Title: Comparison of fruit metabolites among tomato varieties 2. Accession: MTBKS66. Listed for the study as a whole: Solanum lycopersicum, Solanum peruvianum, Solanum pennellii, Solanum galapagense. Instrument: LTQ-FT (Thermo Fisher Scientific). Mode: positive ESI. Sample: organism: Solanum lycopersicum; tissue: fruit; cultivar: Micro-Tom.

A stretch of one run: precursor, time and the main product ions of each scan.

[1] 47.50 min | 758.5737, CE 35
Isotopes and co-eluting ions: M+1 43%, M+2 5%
496.3422  100
502.3690  36
478.4888  34
501.6863  23
575.6981  10
573.5989  10
477.8066  10
480.4193  8
694.8322  6
505.5312  6
392.4707  6
497.4516  5
419.1643  4
531.6292  4

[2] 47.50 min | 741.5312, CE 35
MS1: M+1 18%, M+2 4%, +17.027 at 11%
600.3359  100

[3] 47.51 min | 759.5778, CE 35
502.3244  100
503.4274  94
599.4907  83
496.2580  55
497.2420  53
478.1865  30
479.2167  21
618.6585  20
521.4167  18
509.4293  15
630.5103  14
639.1526  11
341.9459  10
438.2881  10
670.0803  10
661.6161  9
618.0252  9
740.1359  8
520.0833  8
535.3071  7
595.3349  7
741.6888  7

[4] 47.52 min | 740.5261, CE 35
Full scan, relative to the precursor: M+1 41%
599.4084  100

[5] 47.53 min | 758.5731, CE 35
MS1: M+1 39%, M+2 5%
496.3134  100
629.9755  63
502.3627  52
553.4738  24
695.4355  23
575.6310  16
616.5457  14
281.0003  14
504.5095  12
617.5504  8
573.3583  7
609.6160  5

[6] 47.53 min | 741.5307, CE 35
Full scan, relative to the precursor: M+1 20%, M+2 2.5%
600.4220  100
599.4783  11

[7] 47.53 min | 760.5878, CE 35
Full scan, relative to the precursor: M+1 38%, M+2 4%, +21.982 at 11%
599.3978  100
504.4769  98
496.3421  92
498.0234  53
740.2422  53
478.4233  53
600.3884  50
575.4583  36
502.3105  33
518.5928  30
479.5539  29
547.0221  23
577.6218  23
321.2610  20
469.8815  19
603.7225  16
682.3142  16
738.3658  16
548.4184  16
601.4924  15
598.2200  13
619.7753  11

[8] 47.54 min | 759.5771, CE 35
503.3743  100
502.4849  94
496.4379  70
599.3053  59
478.3940  53
497.3733  34
504.5336  33
741.5934  24
740.3610  20
455.2667  18
316.9346  17
461.3854  16
479.3235  15
576.6252  14
367.1610  11
575.1039  10
281.0691  10
661.5499  10
637.4372  9
471.1730  7
480.3427  6
630.7629  6

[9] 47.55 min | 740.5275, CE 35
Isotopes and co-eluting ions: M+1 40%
599.4203  100

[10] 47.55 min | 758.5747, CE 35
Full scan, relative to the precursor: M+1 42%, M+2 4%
502.4606  100
496.4213  78
478.5360  78
617.4217  57
740.4073  28
616.6940  26
573.6554  23
394.2355  21
260.1755  12
505.7057  10
238.9276  7
657.4586  5

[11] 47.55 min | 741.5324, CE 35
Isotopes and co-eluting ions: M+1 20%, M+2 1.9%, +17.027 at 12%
600.4657  100
599.7142  18

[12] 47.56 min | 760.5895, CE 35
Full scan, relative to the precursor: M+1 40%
599.4337  100
575.4722  77
496.2648  62
504.5762  60
738.8085  59
553.9728  50
598.4987  40
613.0000  26
503.8550  25
670.5073  21
600.5007  21
479.3129  20
563.4322  15
639.1912  13
601.3892  13
736.4853  12
577.6682  12
350.4247  12
737.2930  11
306.3800  10
502.4331  9
596.3029  8

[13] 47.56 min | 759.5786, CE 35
502.4778  100
639.0402  40
740.2866  32
576.2217  32
703.6965  30
643.2925  24
520.1564  23
599.5371  23
500.6057  17
496.2824  17
617.6350  14
727.2502  13
453.3939  12
661.3285  9
443.3942  8
596.2928  8
325.0802  7
459.7708  6
497.3186  6
508.1597  4

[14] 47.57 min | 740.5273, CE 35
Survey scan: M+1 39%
599.3962  100

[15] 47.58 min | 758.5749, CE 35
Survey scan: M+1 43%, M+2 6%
496.2735  100
478.4378  83
502.2400  49
520.3963  31
573.4669  13
419.7279  12
616.6807  11
421.2816  10
504.3492  9
562.4782  7
497.1671  6
630.3633  6
680.0555  6
574.5974  5
313.3812  4

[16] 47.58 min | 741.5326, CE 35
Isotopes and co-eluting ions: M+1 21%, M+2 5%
600.4251  100
599.5791  18

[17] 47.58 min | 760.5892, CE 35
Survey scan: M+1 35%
478.3979  100
496.4062  50
504.4781  46
575.5164  45
503.4860  42
599.6192  42
639.2789  36
619.6569  36
596.1151  35
598.9388  33
512.5452  25
704.1646  24
498.3582  20
742.6934  20
538.1389  17
601.5262  16
450.1132  16
659.9401  14
472.2734  14
522.1749  12
563.6965  12
736.0538  12

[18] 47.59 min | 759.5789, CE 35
496.2891  100
502.4446  73
478.3008  72
599.3012  69
479.3849  60
455.4612  46
503.3537  28
281.1231  23
594.0035  21
319.0042  17
521.5456  17
686.1756  16
676.3385  15
734.7916  15
443.4178  15
691.2468  15
576.3572  14
599.9583  13
742.3969  13
535.1310  12
590.4283  10
740.8446  7

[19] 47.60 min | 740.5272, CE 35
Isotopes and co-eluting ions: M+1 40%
599.4041  100

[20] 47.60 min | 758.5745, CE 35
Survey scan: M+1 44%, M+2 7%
502.5289  100
496.4672  65
573.4631  38
478.4651  37
617.8055  30
740.0184  26
715.8068  20
743.5184  19
443.2596  16
365.9669  15
575.6595  14
700.2614  12
419.3406  8
722.1860  8
500.2864  8
436.2057  7
592.4529  5
479.4764  5

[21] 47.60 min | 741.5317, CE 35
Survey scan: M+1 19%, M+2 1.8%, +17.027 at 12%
600.4137  100
599.5546  23

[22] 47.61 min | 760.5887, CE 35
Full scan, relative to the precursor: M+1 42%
575.5776  100
496.4156  94
600.5740  80
599.4687  61
497.5131  53
504.4023  37
639.0110  32
455.2341  29
562.7112  27
710.1329  23
623.4611  19
750.7188  19
239.3041  18
521.7988  17
479.2178  17
435.1299  16
338.2448  15
724.6891  14
641.2688  14
596.5394  13
579.4179  13
736.0410  13

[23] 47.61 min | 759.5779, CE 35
496.4482  100
599.2333  61
479.0852  43
502.3997  37
455.4673  33
497.4385  28
503.2542  21
478.3940  18
548.4383  16
520.2269  13
741.3770  10
575.0024  10
444.4883  10
661.6371  8
521.6981  8
715.7691  8
671.8741  8
500.1305  6
460.4094  5
590.7264  5
620.2027  5
576.4511  4

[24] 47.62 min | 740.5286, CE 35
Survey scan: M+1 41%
599.3760  100

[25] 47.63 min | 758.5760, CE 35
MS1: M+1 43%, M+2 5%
496.4428  100
502.3394  76
478.3837  56
599.3397  17
736.7714  15
573.2855  14
369.3717  8
479.1969  8
455.3052  7
499.5179  7
319.1358  7
577.4993  4

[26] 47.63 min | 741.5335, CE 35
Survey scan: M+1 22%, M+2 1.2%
600.3508  100

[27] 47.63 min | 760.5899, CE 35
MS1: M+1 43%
504.4388  100
575.5015  92
496.1711  87
598.8515  73
599.5988  57
639.5865  50
596.2766  44
735.0560  39
621.4595  32
600.7972  31
577.6547  21
741.4490  20
640.5782  18
455.3343  17
357.0995  14
478.4999  11
556.3542  11
502.2170  10
601.7729  10
460.4952  10
436.5353  9
546.9781  7

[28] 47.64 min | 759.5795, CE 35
599.3886  100
478.5641  72
503.2612  52
496.3635  39
502.2890  38
740.2552  26
576.6096  24
631.1111  22
520.2571  21
497.3292  19
619.9931  17
521.0707  13
596.4442  13
713.4802  12
735.0020  12
609.1119  9
598.1455  8
574.3553  8
319.1911  7
338.1719  6
455.5010  6
519.2659  5

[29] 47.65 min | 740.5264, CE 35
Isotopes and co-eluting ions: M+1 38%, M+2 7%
599.4126  100

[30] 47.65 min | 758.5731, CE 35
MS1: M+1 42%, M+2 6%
502.3551  100
741.2752  71
496.3975  59
740.6151  59
501.2124  56
520.2713  46
573.4781  38
478.4302  36
283.3374  29
319.2180  28
617.2767  25
497.3458  22
479.4772  22
709.5992  20
446.5173  19
383.7241  16
589.5549  8
504.4832  7

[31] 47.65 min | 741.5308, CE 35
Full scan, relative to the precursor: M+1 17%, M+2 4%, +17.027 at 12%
600.4658  100
599.6566  20

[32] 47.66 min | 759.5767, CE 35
496.2587  100
502.3740  85
599.3270  68
478.2948  66
667.1292  65
503.2731  48
639.3560  25
737.9163  20
596.2839  14
653.5041  13
497.9961  13
497.1257  13
618.5299  12
282.1028  10
455.2708  10
499.3680  8
520.5581  8
402.2719  7
472.8414  7
576.4433  7
479.0042  6
460.3086  6

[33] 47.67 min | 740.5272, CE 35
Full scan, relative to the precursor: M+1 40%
599.3729  100

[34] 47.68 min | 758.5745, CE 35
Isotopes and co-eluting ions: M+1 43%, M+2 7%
502.3079  100
496.4258  71
573.5653  28
520.4573  25
470.3243  17
660.0425  16
616.6833  15
547.2435  8
735.7178  8
740.2872  6
419.1859  4
445.0106  4

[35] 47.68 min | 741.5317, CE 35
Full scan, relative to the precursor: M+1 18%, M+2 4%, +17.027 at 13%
600.4196  100
599.5713  22

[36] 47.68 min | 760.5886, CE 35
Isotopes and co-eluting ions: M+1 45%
504.2856  100
575.4218  89
478.3492  57
600.4961  41
496.4166  35
456.4257  31
315.2680  28
735.0641  25
283.3178  20
598.6288  19
738.5577  18
460.3096  15
547.2790  15
740.7465  13
309.2076  12
419.2181  11
384.3201  10
619.5285  10
411.0632  10
618.2093  10
741.3957  9
566.0038  9

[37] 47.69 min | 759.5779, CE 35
599.5504  100
503.4829  59
502.4132  47
497.4233  46
478.5331  38
496.2858  26
740.3546  21
455.2109  21
576.6298  17
661.6771  16
479.4716  14
735.2938  14
752.6280  13
742.9807  13
605.4432  12
737.9123  12
538.3573  11
641.3232  9
639.1720  8
578.1498  7
587.4918  6
743.5916  6

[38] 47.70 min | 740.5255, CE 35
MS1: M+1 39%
599.3882  100

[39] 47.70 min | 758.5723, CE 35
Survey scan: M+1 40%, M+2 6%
496.3614  100
502.3676  73
617.4197  57
478.2589  52
650.3425  28
637.8751  27
591.3909  25
500.4019  20
520.3920  20
702.6973  17
463.2188  17
592.5148  15
715.1805  14
724.2488  14
711.2924  12
576.8333  11
561.4554  10
616.4758  9
479.6594  8
572.1684  8
599.4102  8
399.8696  8

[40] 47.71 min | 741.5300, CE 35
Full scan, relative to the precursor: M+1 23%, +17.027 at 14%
600.4837  100
599.6766  15

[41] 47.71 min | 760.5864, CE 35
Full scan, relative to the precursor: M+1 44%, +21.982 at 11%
575.4658  100
455.3741  53
496.5104  51
600.4766  42
597.2272  36
599.4211  30
504.3004  30
639.5601  28
478.3358  24
577.4987  24
561.2614  19
515.7178  19
741.2426  18
350.7907  17
495.7441  17
678.9645  16
498.3661  13
640.5698  13
724.5538  12
743.6901  11
426.4515  10
460.2310  9

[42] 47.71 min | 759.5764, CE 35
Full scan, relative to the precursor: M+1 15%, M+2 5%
496.4049  100
502.4004  77
503.3829  73
599.4462  59
478.3314  29
236.1423  22
740.8931  20
631.2104  18
578.5067  18
726.4564  15
438.4145  15
458.0506  13
738.0528  13
575.5499  12
741.6841  11
735.0266  9
380.3367  9
667.6127  9
590.3300  8
596.5616  7
639.1393  6
620.2084  6

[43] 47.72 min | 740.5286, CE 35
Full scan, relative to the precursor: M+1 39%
599.3886  100

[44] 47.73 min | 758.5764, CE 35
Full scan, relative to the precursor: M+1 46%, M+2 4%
496.3807  100
571.0566  58
502.3828  50
575.4130  50
590.3218  28
670.6500  19
573.3846  17
370.7828  14
307.2072  14
419.3315  11
671.3506  11
739.3040  11
504.5703  9
701.3184  9
574.0896  6

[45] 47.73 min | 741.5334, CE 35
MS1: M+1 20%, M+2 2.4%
600.4897  100
599.5748  20

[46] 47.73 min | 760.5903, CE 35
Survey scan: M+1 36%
575.3591  100
504.2538  80
600.5287  58
599.7631  42
478.3872  30
502.4408  30
735.3867  25
638.8550  21
467.9932  21
496.1948  20
736.0437  20
498.5520  19
742.9291  15
282.1095  15
265.1829  14
695.2997  13
741.5206  11
379.4479  11
309.2144  11
480.4606  10
560.8884  10
676.1993  9

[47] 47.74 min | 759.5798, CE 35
599.3570  100
740.8603  65
496.4718  63
620.1858  25
575.4344  24
367.4415  23
742.9081  23
639.6443  20
455.1172  20
718.4285  17
503.5803  14
619.1896  12
497.4422  12
703.3648  12
520.2344  11
443.4813  11
697.9172  11
547.9434  10
600.4492  9
596.0065  8
419.1161  7
738.9904  5

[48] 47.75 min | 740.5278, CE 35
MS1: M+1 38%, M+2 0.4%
599.3832  100

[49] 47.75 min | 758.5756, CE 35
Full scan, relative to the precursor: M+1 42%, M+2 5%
496.2767  100
502.4278  96
432.3954  53
573.1855  45
575.4033  34
741.0590  28
632.6154  22
478.2123  21
617.4064  20
479.4247  6
340.3755  6
464.2400  5

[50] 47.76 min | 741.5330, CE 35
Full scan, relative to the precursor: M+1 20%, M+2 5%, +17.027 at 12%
600.4337  100
599.5721  15

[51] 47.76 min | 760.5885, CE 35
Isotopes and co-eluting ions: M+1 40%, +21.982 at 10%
504.5357  100
575.6230  75
599.4197  71
600.5671  55
478.3614  39
496.3659  30
598.4578  27
479.4081  26
524.4255  25
497.4688  25
743.5438  25
596.3342  24
444.1602  20
455.2806  20
456.1129  18
736.5686  15
741.4649  13
740.3061  13
369.2794  13
639.9220  12
546.8981  11
641.2800  11

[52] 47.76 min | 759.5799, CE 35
599.3464  100
740.3154  54
502.4318  52
496.5323  41
479.7314  41
497.3109  40
503.3278  29
478.4755  24
737.8069  19
574.2340  17
459.9844  17
739.3061  14
735.2990  14
658.9911  14
455.2440  11
249.0277  10
741.2050  8
618.3314  7
319.7366  7
715.8713  7
372.2085  7
639.0955  7

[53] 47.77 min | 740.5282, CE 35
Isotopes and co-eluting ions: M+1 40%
599.3873  100

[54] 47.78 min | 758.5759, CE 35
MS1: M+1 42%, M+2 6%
740.1615  100
496.5463  98
502.2341  78
478.3792  52
401.0814  49
709.0157  48
593.3696  36
506.4498  36
588.1161  30
701.1038  25
421.9379  23
577.4937  20
627.4961  20
520.6072  20
575.9178  14
603.9200  14
616.7023  11
479.4778  9

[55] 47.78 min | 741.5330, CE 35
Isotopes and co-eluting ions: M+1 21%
600.4794  100
599.7044  17

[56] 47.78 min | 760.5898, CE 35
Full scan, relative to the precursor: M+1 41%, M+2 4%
575.4857  100
504.4156  89
496.2072  78
478.6990  60
600.0884  44
599.3997  36
597.2444  35
616.9152  28
455.0976  24
742.2390  23
736.2147  19
413.2620  19
596.2646  17
497.2634  15
741.1223  15
573.7949  12
577.6182  10
536.3713  10
491.3796  10
553.1844  9
601.1170  9
646.6052  8

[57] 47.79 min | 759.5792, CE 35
478.4644  100
496.3389  93
502.3391  76
599.4235  60
735.4704  38
639.0755  30
503.4005  30
588.7587  29
455.3849  21
421.7057  19
617.3621  18
595.4849  16
737.9888  15
576.6312  14
319.1785  14
535.2908  13
465.5177  12
497.7845  12
521.3256  11
436.3005  10
380.3618  9
504.1962  9

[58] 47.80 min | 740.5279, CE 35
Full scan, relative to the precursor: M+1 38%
599.4286  100

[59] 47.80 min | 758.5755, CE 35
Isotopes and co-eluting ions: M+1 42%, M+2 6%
502.3876  100
496.0759  60
660.5615  37
615.7583  37
478.3424  27
583.3286  27
724.5179  21
630.3305  16
497.2281  14
571.5647  12
504.6102  10
573.5530  10
740.7341  10
498.3077  9
311.3513  9

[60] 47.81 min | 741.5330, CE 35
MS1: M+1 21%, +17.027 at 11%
600.3578  100
